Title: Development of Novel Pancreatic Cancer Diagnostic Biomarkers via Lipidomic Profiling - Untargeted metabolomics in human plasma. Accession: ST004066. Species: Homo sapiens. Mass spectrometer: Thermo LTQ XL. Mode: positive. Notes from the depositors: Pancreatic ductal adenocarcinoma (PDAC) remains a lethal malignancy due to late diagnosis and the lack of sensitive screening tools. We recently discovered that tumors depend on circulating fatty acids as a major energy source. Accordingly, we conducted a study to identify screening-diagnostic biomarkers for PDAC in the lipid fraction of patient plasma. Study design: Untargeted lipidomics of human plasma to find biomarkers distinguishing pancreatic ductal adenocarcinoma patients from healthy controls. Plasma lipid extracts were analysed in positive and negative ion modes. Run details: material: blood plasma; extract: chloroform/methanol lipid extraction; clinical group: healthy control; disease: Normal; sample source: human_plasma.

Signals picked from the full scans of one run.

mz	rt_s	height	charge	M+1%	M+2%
782.568	373	2.6e5	-	-	-
663.451	375	1.2e6	1	46	-
703.572	377	2.6e6	1	43	9
379.353	381	2.6e6	1	21	-
806.567	381	4.9e5	1	49	-
301.140	384	1.3e5	-	-	-
732.552	385	1.5e5	-	-	-
782.567	387	6.3e5	1	50	-
260.192	390	9.0e4	-	-	-
758.566	395	1.1e6	1	44	11
135.101	401	2.0e5	-	-	-
199.168	402	1.9e5	-	-	-
258.278	403	1.8e6	1	17	-
209.051	403	1.9e5	-	-	-
429.371	404	4.4e5	-	-	-
482.951	404	1.6e5	-	-	-
452.480	410	4.4e5	-	-	-
784.582	411	1.2e6	1	48	-
792.587	412	2.7e5	-	-	-
810.598	412	3.5e5	-	-	-
369.350	414	2.4e6	1	30	-
742.572	414	8.9e5	1	45	-
293.096	414	2.9e5	-	-	-
61.064	415	3.2e6	-	-	-
768.587	416	1.5e6	1	50	-
772.583	417	3.9e5	-	-	-
301.140	417	1.0e6	-	-	-
149.023	417	7.3e5	-	-	-
391.282	417	2.9e5	-	-	-
279.158	418	3.5e6	1	16	-
259.189	418	1.2e6	-	-	-
205.085	418	7.2e5	-	-	-
794.603	418	4.0e5	-	-	-
272.294	418	3.6e5	-	-	-
199.168	418	2.8e5	-	-	-
209.051	419	2.1e5	-	-	-
731.604	420	3.2e5	-	-	-
104.114	420	2.3e5	-	-	-
760.583	426	1.1e6	1	44	11
810.597	433	4.1e5	1	54	-
482.952	434	1.4e5	-	-	-
281.170	435	1.6e5	-	-	-
293.096	435	1.5e5	-	-	-
301.140	436	5.8e5	-	-	-
259.281	436	2.0e5	-	-	-
83.046	436	2.0e5	-	-	-
786.598	440	8.1e5	1	48	13
421.399	448	3.8e5	-	-	-
272.294	450	5.5e5	-	-	-
391.282	450	4.7e5	-	-	-
259.281	452	4.4e5	-	-	-
199.168	452	3.6e5	-	-	-
287.221	452	3.1e5	-	-	-
812.614	458	4.3e5	-	-	-
480.512	461	4.4e6	1	35	-
391.283	464	5.3e5	-	-	-
149.023	465	1.1e6	-	-	-
279.158	466	7.4e6	1	17	-
270.315	466	1.1e7	1	20	-
205.085	466	1.4e6	-	-	-
293.097	468	5.9e5	-	-	-
548.466	468	5.0e5	-	-	-
564.461	471	6.4e5	-	-	-
759.636	475	4.6e5	-	-	-
788.615	482	4.8e5	1	48	-
494.528	490	4.3e5	-	-	-
564.460	493	7.7e5	-	-	-
286.309	497	2.3e7	1	21	-
280.161	499	1.4e6	-	-	-
279.158	501	8.3e6	-	-	-
205.085	501	1.6e6	-	-	-
149.023	501	1.3e6	-	-	-
391.283	501	6.1e5	-	-	-
293.097	512	7.7e5	-	-	-
647.457	516	7.5e5	-	-	-
509.547	521	1.8e6	-	-	-
508.543	523	4.8e6	-	-	-
258.278	528	4.9e6	-	-	-
301.140	530	5.9e6	1	17	-
259.281	530	8.8e5	-	-	-
281.171	533	1.1e6	-	-	-
309.203	533	5.3e5	-	-	-
463.447	536	1.2e7	1	28	4
787.667	542	5.5e5	-	-	-
813.683	542	5.3e5	-	-	-
522.559	547	2.9e5	-	-	-
564.460	554	4.7e5	-	-	-
293.097	557	4.9e5	-	-	-
122.125	562	4.4e5	-	-	-
258.278	570	5.2e6	1	17	-
157.083	573	4.4e5	-	-	-
564.460	584	4.1e5	-	-	-
536.574	601	2.9e6	1	38	-
157.083	606	4.4e5	-	-	-
122.125	627	4.1e5	-	-	-
83.046	636	5.2e5	-	-	-
272.294	640	3.3e5	-	-	-
122.125	649	4.4e5	-	-	-
122.125	660	4.6e5	-	-	-
199.168	665	3.8e5	-	-	-
